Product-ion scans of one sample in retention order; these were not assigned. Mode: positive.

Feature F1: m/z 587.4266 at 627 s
117.094[139]
175.126[150]
186.120[153]
207.130[132]
227.196[113]
233.173[192]
249.193[136]
267.192[125]
273.189[112]
307.182[226]
313.202[109]
317.171[294]
331.204[102]
371.236[111]
424.361[101]
447.288[283]
505.329[261]
525.848[111]
563.371[264]
585.418[236]
585.466[230]
587.425[999]

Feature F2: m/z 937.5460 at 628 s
141.160[36]
147.114[28]
187.147[29]
307.257[154]
307.291[32]
351.289[33]
362.937[31]
403.340[35]
413.029[34]
414.033[64]
470.096[57]
525.152[69]
656.308[52]
842.498[28]
881.503[31]
933.654[52]
934.669[65]
934.771[39]
935.536[481]
935.670[75]
935.772[31]
937.547[999]

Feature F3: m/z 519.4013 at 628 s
171.135[72]
189.115[52]
198.165[36]
205.077[38]
232.100[64]
233.113[48]
235.127[999]
236.128[53]
237.144[32]
248.989[39]
255.233[33]
288.198[34]
293.153[39]
297.274[34]
307.254[33]
351.232[36]
435.224[44]
455.349[32]
486.417[33]
501.393[41]
517.392[65]
519.398[137]

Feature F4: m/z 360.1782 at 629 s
78.038[37]
105.029[999]
106.033[122]
108.086[32]
141.094[31]
163.043[35]
163.070[331]
164.076[31]
165.045[22]
198.111[24]

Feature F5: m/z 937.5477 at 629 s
117.086[28]
125.094[32]
233.175[33]
307.258[70]
311.288[24]
333.273[24]
351.167[26]
365.137[38]
395.022[34]
396.023[25]
397.021[24]
413.030[42]
469.095[30]
525.161[28]
527.171[42]
555.437[24]
768.430[23]
881.473[24]
934.665[34]
935.531[321]
935.638[30]
937.548[999]

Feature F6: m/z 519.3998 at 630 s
85.062[56]
109.059[36]
135.079[34]
151.117[53]
157.100[38]
160.100[44]
195.135[38]
205.050[46]
233.112[307]
234.113[93]
235.127[999]
236.131[84]
236.244[36]
237.133[58]
254.202[37]
257.219[37]
262.112[39]
319.295[34]
337.106[36]
517.376[102]
517.408[61]
519.401[253]

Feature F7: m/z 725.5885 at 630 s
115.072[130]
117.088[237]
157.119[111]
175.131[130]
176.133[78]
186.119[107]
215.141[97]
233.170[119]
244.162[140]
283.262[101]
284.266[106]
291.210[75]
380.244[86]
389.255[78]
447.297[128]
467.301[88]
496.328[103]
505.331[154]
563.382[78]
679.450[97]
723.559[87]
725.589[999]

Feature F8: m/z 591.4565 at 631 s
133.095[45]
151.108[83]
199.165[46]
249.133[51]
283.259[62]
303.156[44]
305.170[74]
307.188[999]
308.186[162]
317.163[104]
318.171[100]
319.190[62]
333.199[66]
337.245[44]
372.246[51]
395.371[50]
503.320[47]
524.839[45]
563.383[51]
588.449[55]
589.443[306]
591.449[301]

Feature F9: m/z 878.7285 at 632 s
108.097[73]
133.087[133]
175.132[72]
215.145[71]
291.218[90]
309.277[999]
310.277[229]
311.288[134]
337.101[130]
353.302[90]
365.127[98]
533.373[81]
561.419[213]
562.413[126]
563.415[94]
874.089[97]
874.612[372]
875.103[335]
875.607[92]
876.597[97]
876.658[119]
878.726[417]

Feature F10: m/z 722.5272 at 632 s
108.082[45]
117.087[195]
157.120[46]
175.130[253]
215.141[83]
233.173[150]
273.181[44]
283.261[999]
284.262[166]
291.216[68]
380.239[59]
389.251[58]
411.358[47]
447.287[89]
496.328[43]
505.332[73]
621.423[46]
622.424[55]
679.463[87]
719.494[78]
720.489[57]
720.631[375]

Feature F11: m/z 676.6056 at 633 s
283.260[235]
284.267[51]
337.103[445]
338.107[90]
365.135[999]
366.136[117]
417.217[21]
673.480[21]
674.536[24]

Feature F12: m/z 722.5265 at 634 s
99.076[90]
117.087[114]
157.122[90]
175.128[247]
215.150[70]
233.172[147]
244.163[77]
283.261[999]
284.264[271]
291.217[92]
389.246[122]
438.281[69]
447.291[116]
467.302[112]
505.341[77]
563.370[154]
621.418[150]
679.458[81]
680.471[83]
719.507[171]
720.507[86]
720.633[578]

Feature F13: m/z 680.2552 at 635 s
283.261[85]
284.264[38]
337.104[491]
338.106[104]
365.134[999]
366.138[194]
367.144[37]

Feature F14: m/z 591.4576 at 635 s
92.055[36]
121.066[38]
125.093[39]
149.093[52]
199.168[72]
201.171[34]
211.094[62]
223.096[47]
305.169[86]
307.187[999]
308.189[129]
309.288[34]
319.183[111]
337.096[71]
379.235[42]
380.261[35]
387.233[34]
447.290[42]
563.384[44]
588.552[63]
589.435[255]
591.464[321]

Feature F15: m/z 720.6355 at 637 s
99.076[43]
115.074[34]
117.087[85]
175.129[62]
186.121[33]
199.168[33]
233.173[63]
234.180[30]
283.261[999]
284.266[231]
337.099[46]
409.271[33]
438.296[34]
447.291[69]
505.342[48]
545.356[38]
563.377[91]
612.414[42]
679.459[62]
717.499[87]
718.495[105]
720.644[51]

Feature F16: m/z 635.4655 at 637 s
133.080[95]
158.104[117]
189.162[101]
199.169[266]
211.094[999]
283.267[133]
284.270[121]
285.265[98]
311.196[200]
325.195[186]
325.222[105]
335.193[101]
337.099[155]
411.361[99]
465.426[113]
617.454[359]
618.445[264]
632.447[293]
632.517[98]
633.378[94]
633.451[477]
635.461[542]

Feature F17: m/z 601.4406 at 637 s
147.078[83]
203.102[88]
223.125[91]
233.110[117]
273.182[88]
309.278[114]
315.156[745]
316.153[280]
316.187[89]
317.169[999]
318.175[341]
319.154[92]
319.189[287]
321.241[126]
345.201[294]
365.135[423]
411.358[252]
412.364[96]
531.404[107]
598.413[81]
599.430[298]
599.488[209]

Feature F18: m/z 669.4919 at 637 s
127.073[85]
168.111[56]
221.153[59]
227.204[87]
228.202[74]
279.192[66]
293.217[57]
331.232[77]
337.103[49]
347.219[53]
365.137[179]
386.206[51]
388.215[54]
389.238[82]
411.265[54]
513.417[69]
629.418[85]
666.473[52]
666.546[79]
667.465[74]
667.540[214]
669.490[999]

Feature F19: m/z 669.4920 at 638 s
97.063[37]
137.087[34]
139.093[36]
158.959[50]
163.151[36]
233.073[37]
241.120[35]
245.123[34]
325.201[34]
336.235[36]
353.072[49]
359.231[52]
360.229[35]
365.135[127]
387.224[73]
389.228[47]
411.241[55]
413.299[41]
666.532[57]
667.478[73]
667.537[118]
669.491[999]

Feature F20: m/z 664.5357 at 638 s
124.084[61]
137.095[86]
167.138[60]
169.121[65]
214.175[61]
227.199[999]
228.203[169]
229.200[81]
233.165[57]
242.111[60]
247.248[59]
255.232[136]
257.117[60]
283.261[91]
307.255[73]
365.132[122]
366.140[60]
379.264[159]
629.408[55]
661.466[202]
661.979[71]
662.481[157]

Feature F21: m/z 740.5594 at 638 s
115.071[322]
117.088[999]
157.117[437]
175.129[928]
197.113[208]
215.143[221]
227.197[182]
228.201[192]
233.170[947]
274.204[213]
302.209[355]
322.227[187]
337.106[223]
389.250[283]
429.284[182]
447.290[303]
563.374[210]
603.404[250]
679.456[471]
737.495[246]
737.568[312]
740.561[398]

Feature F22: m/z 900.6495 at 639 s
97.060[210]
117.087[469]
157.118[526]
175.129[538]
186.120[371]
215.143[252]
233.171[418]
235.156[215]
244.159[280]
273.198[217]
299.726[209]
309.227[273]
331.226[334]
389.259[301]
447.289[260]
505.342[403]
563.385[233]
621.419[311]
897.666[912]
898.159[290]
898.687[843]
900.643[999]

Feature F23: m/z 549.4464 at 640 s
105.067[85]
130.074[72]
145.099[76]
163.146[75]
175.114[67]
177.129[78]
199.165[280]
235.128[88]
236.132[73]
263.161[280]
275.244[66]
291.184[164]
293.209[85]
297.141[83]
311.078[91]
319.221[71]
337.103[225]
389.304[67]
487.449[71]
546.419[71]
547.433[311]
549.441[999]

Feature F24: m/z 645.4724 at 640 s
109.100[84]
149.059[126]
177.085[91]
183.208[115]
233.113[85]
281.244[154]
319.196[77]
333.204[250]
337.101[82]
337.231[77]
347.220[70]
359.217[189]
361.198[218]
363.209[126]
364.219[69]
388.210[130]
411.363[77]
563.380[111]
642.511[92]
643.449[509]
643.507[124]
645.467[999]

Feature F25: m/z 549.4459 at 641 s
151.068[121]
158.958[113]
167.080[121]
177.108[115]
199.168[601]
237.102[126]
259.160[174]
263.155[134]
264.163[111]
275.235[122]
277.183[110]
286.230[113]
291.187[765]
319.223[149]
320.235[142]
337.102[999]
338.105[140]
390.307[117]
515.446[134]
546.377[129]
547.349[117]
547.419[602]

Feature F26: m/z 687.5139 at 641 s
137.055[55]
219.135[89]
233.153[64]
251.209[53]
297.234[114]
307.255[62]
337.104[78]
341.285[52]
343.196[63]
355.250[55]
361.248[60]
401.228[335]
402.231[187]
403.244[999]
404.250[221]
405.224[115]
429.265[124]
525.385[63]
683.558[84]
684.502[88]
685.493[520]
687.510[630]

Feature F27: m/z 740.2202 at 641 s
115.070[230]
117.087[484]
157.117[377]
175.130[999]
183.099[202]
215.164[225]
227.196[379]
233.173[645]
244.160[200]
389.249[371]
447.289[305]
496.328[284]
505.334[301]
506.331[196]
541.408[195]
563.373[322]
621.415[219]
679.470[336]
737.505[322]
737.562[289]
738.551[333]
738.608[292]

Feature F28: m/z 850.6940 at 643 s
117.087[46]
123.090[41]
181.085[43]
227.197[137]
255.233[66]
271.259[41]
283.262[160]
307.261[999]
308.267[151]
323.255[171]
328.287[45]
333.307[42]
351.283[83]
365.137[45]
533.418[44]
815.652[95]
847.680[55]
848.584[52]
848.633[93]
848.679[60]
848.728[58]
850.698[204]

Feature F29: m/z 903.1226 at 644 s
117.087[261]
157.117[218]
175.130[230]
186.119[146]
215.140[149]
233.172[300]
273.182[154]
291.213[141]
302.202[188]
389.245[218]
447.296[141]
505.331[139]
621.417[224]
679.464[286]
795.538[152]
899.634[172]
899.674[231]
900.144[522]
900.643[783]
901.146[441]
901.614[244]
903.122[999]

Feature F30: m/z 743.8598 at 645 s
115.071[297]
117.086[485]
157.120[345]
166.127[304]
175.129[735]
186.120[322]
233.172[954]
291.216[298]
309.278[999]
331.211[322]
389.250[393]
505.328[742]
544.510[434]
562.514[628]
563.372[484]
621.416[341]
679.462[377]
724.571[619]
737.501[423]
738.500[320]
741.541[407]
741.580[508]

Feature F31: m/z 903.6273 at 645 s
157.119[315]
175.130[457]
186.121[197]
215.143[338]
244.163[287]
273.186[185]
302.211[253]
331.224[235]
389.253[153]
447.295[196]
505.335[158]
619.402[150]
621.428[253]
679.461[287]
795.550[180]
899.683[181]
900.150[490]
900.645[789]
901.146[613]
901.643[353]
901.700[169]
903.627[999]

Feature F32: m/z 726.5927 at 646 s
133.095[65]
183.100[47]
228.083[70]
233.081[54]
241.211[55]
279.083[96]
283.265[112]
284.269[100]
297.094[95]
336.144[47]
347.198[46]
353.155[46]
387.249[57]
445.262[56]
496.343[54]
505.333[64]
666.510[52]
679.468[48]
723.572[250]
724.503[50]
724.583[159]
726.590[999]

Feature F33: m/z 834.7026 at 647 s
117.090[56]
133.080[134]
175.132[61]
183.206[45]
271.256[59]
309.279[999]
310.278[253]
311.259[46]
365.131[62]
491.407[46]
550.454[36]
553.449[43]
634.590[58]
636.464[39]
764.564[361]
765.564[193]
766.575[62]
795.552[40]
831.589[63]
831.675[62]
832.609[40]
834.699[364]

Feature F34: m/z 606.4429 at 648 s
117.088[541]
157.117[248]
175.134[450]
215.154[246]
233.173[960]
244.162[394]
318.174[269]
319.183[268]
365.129[375]
389.249[826]
395.363[367]
396.374[273]
438.285[340]
447.287[480]
448.297[314]
505.331[999]
506.334[231]
563.373[383]
564.370[290]
603.452[946]
604.457[577]
606.448[311]

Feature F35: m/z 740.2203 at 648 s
115.073[241]
117.086[735]
157.118[390]
175.129[799]
233.171[619]
235.159[179]
262.250[340]
291.215[208]
349.255[193]
447.290[346]
505.339[189]
544.507[661]
545.513[202]
562.518[999]
563.374[312]
563.521[332]
621.417[303]
679.458[341]
724.572[750]
725.584[265]
737.502[250]
738.500[178]

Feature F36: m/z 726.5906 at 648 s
99.077[46]
139.069[51]
264.183[41]
279.081[56]
284.261[58]
290.132[51]
297.095[80]
317.135[42]
318.135[54]
336.143[57]
337.104[50]
346.206[40]
353.163[62]
380.241[45]
417.218[48]
445.256[62]
471.300[62]
616.372[50]
662.438[48]
723.572[207]
724.581[191]
726.589[999]

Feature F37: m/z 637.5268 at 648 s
99.036[53]
108.078[48]
133.061[52]
133.099[88]
145.097[74]
185.120[50]
277.173[75]
281.183[58]
293.175[48]
309.277[57]
325.196[145]
326.204[50]
337.100[124]
343.211[92]
349.208[53]
423.360[55]
424.363[67]
505.399[49]
571.438[64]
634.475[125]
635.499[158]
637.535[999]

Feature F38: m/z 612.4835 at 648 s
111.076[72]
134.098[75]
167.104[123]
187.144[74]
197.073[140]
273.175[84]
275.170[144]
275.198[88]
292.176[72]
293.174[247]
293.212[69]
359.218[101]
395.358[75]
411.356[96]
604.503[78]
609.410[736]
609.505[163]
609.745[999]
610.071[479]
610.414[141]
610.507[209]
610.749[141]

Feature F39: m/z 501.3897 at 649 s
93.066[59]
109.096[73]
123.071[60]
137.123[59]
155.063[86]
159.076[73]
175.066[66]
201.084[77]
205.124[87]
215.100[163]
216.108[87]
217.117[999]
218.120[100]
239.163[91]
338.119[61]
365.129[145]
389.298[70]
400.406[59]
499.301[115]
499.373[275]
499.447[85]
501.389[595]

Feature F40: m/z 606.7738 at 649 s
99.076[368]
117.088[452]
157.098[245]
175.130[701]
233.171[294]
234.174[260]
273.152[225]
273.193[223]
291.214[293]
380.241[250]
389.246[749]
390.252[284]
395.360[370]
438.286[407]
445.278[247]
447.289[999]
503.313[250]
505.327[612]
563.371[576]
564.375[369]
603.451[874]
604.457[563]

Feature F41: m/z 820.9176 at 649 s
89.054[173]
117.087[265]
119.048[412]
133.082[922]
147.041[474]
163.076[345]
177.107[174]
189.093[180]
191.063[136]
207.100[999]
221.138[143]
233.120[176]
233.169[185]
251.126[534]
337.110[168]
365.138[237]
469.282[158]
471.264[143]
601.362[182]
817.544[196]
817.610[175]
818.587[362]

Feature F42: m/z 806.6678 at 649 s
171.134[69]
223.088[56]
227.198[93]
255.227[56]
283.261[413]
307.260[999]
308.267[134]
315.293[58]
323.252[377]
351.289[83]
397.183[69]
483.359[62]
589.428[57]
590.436[62]
802.597[66]
803.351[227]
803.560[94]
803.623[63]
803.863[250]
804.360[256]
804.621[98]
804.857[162]

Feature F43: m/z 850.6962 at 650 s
133.082[142]
151.111[87]
177.109[110]
227.199[209]
245.223[88]
255.231[148]
283.261[416]
289.248[124]
307.261[999]
308.262[161]
309.269[99]
323.259[463]
337.102[96]
365.127[88]
633.458[88]
645.454[92]
816.659[85]
846.636[100]
847.389[112]
847.652[104]
848.685[121]
850.690[321]

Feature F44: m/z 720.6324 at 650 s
133.082[35]
283.261[999]
284.265[211]
307.260[170]
308.265[41]
717.515[26]
718.492[30]
720.623[37]

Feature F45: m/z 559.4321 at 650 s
179.109[20]
193.120[27]
261.142[181]
262.147[22]
275.159[999]
276.164[72]
277.166[26]
303.202[31]
557.412[62]
559.433[107]

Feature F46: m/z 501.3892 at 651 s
111.040[61]
135.113[87]
196.140[51]
199.178[128]
201.091[81]
212.163[124]
215.104[249]
217.117[999]
218.121[104]
243.129[74]
259.157[62]
338.107[86]
346.142[61]
365.142[80]
430.343[91]
457.277[57]
463.342[56]
499.363[235]
501.391[392]

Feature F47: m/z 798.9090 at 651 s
89.055[203]
111.112[90]
119.049[175]
133.081[296]
134.089[106]
147.042[215]
163.075[247]
165.052[152]
177.111[189]
207.102[328]
227.198[557]
251.128[425]
337.098[146]
339.176[117]
365.133[129]
427.243[100]
447.301[109]
469.275[159]
487.366[126]
795.631[906]
796.549[91]
796.636[999]

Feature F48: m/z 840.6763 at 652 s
115.072[56]
117.086[45]
145.099[69]
147.043[57]
175.126[65]
221.131[57]
227.197[999]
228.201[160]
233.172[65]
310.276[50]
327.205[60]
338.105[49]
359.278[44]
365.141[53]
438.294[64]
527.399[44]
563.386[65]
601.446[51]
737.513[49]
837.657[70]
838.652[64]
840.675[394]

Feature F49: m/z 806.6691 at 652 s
133.081[70]
183.205[74]
195.135[72]
205.107[65]
230.134[66]
255.217[64]
283.260[349]
284.259[93]
307.260[999]
308.265[199]
323.258[419]
324.259[125]
327.205[99]
333.274[61]
337.203[78]
802.618[95]
803.354[72]
803.557[120]
803.607[106]
804.546[84]
804.661[106]
806.675[155]

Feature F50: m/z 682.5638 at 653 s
183.100[23]
203.141[22]
218.155[21]
249.147[33]
267.108[24]
285.176[21]
337.102[603]
338.105[208]
339.105[42]
361.240[38]
365.135[999]
366.138[430]
367.137[47]
399.218[46]
400.207[21]
401.231[59]
402.234[62]
403.246[22]
643.426[38]
679.540[161]
680.546[90]
682.565[440]

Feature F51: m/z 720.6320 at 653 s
133.082[35]
177.104[22]
233.175[22]
255.228[28]
283.260[999]
284.264[208]
307.261[239]
308.266[50]
327.282[22]
679.457[22]
717.486[43]
717.524[33]
718.515[29]
720.635[43]

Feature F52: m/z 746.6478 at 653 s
117.086[33]
262.248[115]
263.254[68]
280.258[33]
309.276[999]
310.278[153]
311.284[43]
337.100[36]
409.265[37]
438.292[59]
438.785[57]
447.299[33]
448.296[41]
467.309[48]
496.328[42]
505.333[45]
545.508[38]
554.369[59]
621.418[53]
679.461[34]
744.845[124]
746.649[51]

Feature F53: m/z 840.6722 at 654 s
121.096[51]
133.082[53]
157.100[34]
177.110[71]
189.159[38]
221.113[34]
227.198[999]
228.201[88]
233.173[51]
275.198[37]
310.277[33]
321.245[44]
337.102[57]
349.260[44]
351.205[41]
365.133[62]
500.370[46]
679.465[53]
795.532[39]
837.595[49]
838.647[62]
840.673[303]

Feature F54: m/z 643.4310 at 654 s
163.073[69]
165.053[43]
181.047[114]
195.100[44]
229.068[77]
233.072[406]
233.149[54]
253.068[136]
279.202[53]
299.163[54]
329.207[44]
333.171[96]
357.165[46]
359.180[71]
361.196[105]
385.231[236]
386.238[80]
389.228[51]
535.320[51]
641.468[290]
641.532[80]
643.432[999]

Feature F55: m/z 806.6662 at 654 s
95.083[59]
133.082[195]
177.110[82]
183.208[68]
245.222[58]
255.226[63]
283.260[440]
289.250[65]
307.260[999]
308.265[320]
315.290[78]
323.256[619]
324.261[110]
325.259[90]
327.198[75]
365.131[126]
509.404[83]
589.431[84]
802.566[85]
803.599[125]
804.624[110]
806.674[160]

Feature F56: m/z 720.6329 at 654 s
133.082[21]
227.195[40]
255.229[33]
283.260[999]
284.266[202]
285.275[27]
307.260[194]
308.264[32]
309.277[27]
717.502[38]
718.498[28]
718.589[24]

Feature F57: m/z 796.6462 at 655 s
115.074[41]
117.090[70]
169.117[43]
171.112[39]
177.113[79]
183.170[39]
227.197[999]
228.199[154]
271.216[53]
272.237[51]
283.264[53]
310.276[49]
311.282[49]
337.102[81]
365.138[75]
423.361[39]
457.371[53]
477.281[42]
793.576[58]
794.568[56]
794.626[43]
796.637[538]

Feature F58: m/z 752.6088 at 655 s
100.078[48]
121.097[47]
127.071[91]
133.070[51]
147.045[57]
159.094[46]
175.110[50]
185.109[52]
190.163[53]
227.197[563]
228.198[49]
257.110[47]
310.280[66]
311.286[56]
331.144[47]
469.244[83]
472.323[56]
495.337[54]
749.545[88]
750.542[51]
750.600[62]
752.611[999]

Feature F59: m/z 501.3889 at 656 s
91.048[54]
176.111[39]
185.152[50]
190.163[50]
199.160[54]
215.178[48]
219.125[48]
229.091[54]
229.158[46]
243.130[115]
244.216[43]
245.150[38]
255.204[69]
261.107[39]
362.168[44]
365.139[87]
396.337[39]
430.439[44]
482.474[74]
501.389[999]

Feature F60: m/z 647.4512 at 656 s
157.097[22]
186.129[22]
213.075[54]
214.075[43]
227.195[40]
283.263[25]
333.163[73]
337.103[999]
338.103[23]
361.207[56]
423.194[21]
535.321[62]
537.340[29]
644.425[26]
645.467[149]
647.450[409]

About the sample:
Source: Homo sapiens
Acquired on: maXis
Study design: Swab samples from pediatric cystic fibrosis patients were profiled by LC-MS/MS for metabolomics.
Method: maXis LC-MS/MS
Clinical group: pediatric cystic fibrosis
Dataset: Pediatric CF samples
Keywords: Cystic fibrosis, pediatric
